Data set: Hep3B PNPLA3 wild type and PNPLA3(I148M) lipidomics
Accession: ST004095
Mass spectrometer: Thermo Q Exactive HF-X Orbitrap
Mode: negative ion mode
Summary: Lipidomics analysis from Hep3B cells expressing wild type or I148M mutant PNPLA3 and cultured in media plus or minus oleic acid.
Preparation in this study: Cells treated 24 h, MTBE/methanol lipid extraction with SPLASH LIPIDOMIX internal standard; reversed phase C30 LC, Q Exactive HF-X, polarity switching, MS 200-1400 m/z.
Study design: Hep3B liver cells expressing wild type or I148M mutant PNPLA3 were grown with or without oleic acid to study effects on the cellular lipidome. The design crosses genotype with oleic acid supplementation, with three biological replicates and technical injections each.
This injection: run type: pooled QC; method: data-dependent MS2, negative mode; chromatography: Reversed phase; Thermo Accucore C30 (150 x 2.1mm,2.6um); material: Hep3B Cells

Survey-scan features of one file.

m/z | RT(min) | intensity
632.818 | 25.22 | 2.2e4
544.848 | 25.22 | 1.6e4
482.877 | 25.22 | 1.5e4
458.862 | 25.22 | 1.4e4
214.655 | 25.22 | 1.5e4
210.897 | 25.23 | 2.0e4
352.854 | 25.30 | 1.6e4
408.873 | 25.30 | 1.6e4
383.982 | 25.48 | 1.8e4
320.886 | 26.22 | 1.4e4
258.916 | 26.22 | 1.6e4
225.897 | 26.22 | 1.5e4
336.859 | 26.24 | 2.8e4
249.978 | 26.24 | 2.6e4
207.931 | 26.24 | 2.5e4
249.978 | 26.48 | 6.5e4
207.931 | 26.48 | 6.1e4
233.931 | 26.48 | 2.3e4
249.978 | 26.50 | 8.4e4
207.931 | 26.50 | 7.8e4
344.979 | 26.50 | 7.3e4
233.931 | 26.50 | 2.7e4
225.897 | 26.50 | 2.6e4
336.859 | 26.50 | 1.5e4
231.931 | 26.53 | 1.2e5
233.930 | 26.53 | 5.4e4
225.897 | 26.53 | 5.0e4
303.913 | 26.53 | 1.7e4
336.858 | 26.53 | 1.7e4
207.931 | 26.56 | 1.0e5
249.978 | 26.56 | 1.0e5
231.932 | 26.56 | 6.7e4
225.897 | 26.56 | 5.7e4
233.931 | 26.56 | 3.9e4
303.914 | 26.56 | 1.8e4
207.931 | 26.67 | 6.4e4
249.978 | 26.67 | 6.3e4
233.931 | 26.67 | 2.7e4
303.914 | 26.67 | 2.2e4
1365.976 | 26.67 | 1.9e4
1265.983 | 26.67 | 1.6e4
249.978 | 26.74 | 2.7e4
225.897 | 26.74 | 2.0e4
207.931 | 26.78 | 9.7e4
249.978 | 26.78 | 9.7e4
231.932 | 26.78 | 6.0e4
233.931 | 26.78 | 3.6e4
303.914 | 26.78 | 3.0e4
275.919 | 26.78 | 1.5e4
225.897 | 26.83 | 1.2e5
249.978 | 26.83 | 1.1e5
207.931 | 26.83 | 1.0e5
231.931 | 26.83 | 7.5e4
303.913 | 26.83 | 3.1e4
275.919 | 26.83 | 1.6e4
249.978 | 26.99 | 5.9e4
207.931 | 26.99 | 5.8e4
233.930 | 26.99 | 1.7e4
303.914 | 26.99 | 1.6e4
249.978 | 27.03 | 7.2e4
207.931 | 27.03 | 6.8e4
231.932 | 27.03 | 6.0e4
233.931 | 27.03 | 2.7e4
303.914 | 27.03 | 1.9e4
249.978 | 27.13 | 3.9e4
207.931 | 27.13 | 3.2e4
225.897 | 27.13 | 3.0e4
207.931 | 27.22 | 2.5e4
207.931 | 27.26 | 5.7e4
249.978 | 27.26 | 5.3e4
233.931 | 27.26 | 1.7e4
249.978 | 27.40 | 3.1e4
207.931 | 27.44 | 3.6e4
249.978 | 27.44 | 3.2e4
225.897 | 27.47 | 1.5e4
231.932 | 27.61 | 4.9e4
249.978 | 27.61 | 4.2e4
207.931 | 27.61 | 3.8e4
225.897 | 27.61 | 3.5e4
233.931 | 27.61 | 1.5e4
249.978 | 28.03 | 2.2e4
231.931 | 28.25 | 4.7e4
207.931 | 28.25 | 3.6e4
249.978 | 28.25 | 3.0e4
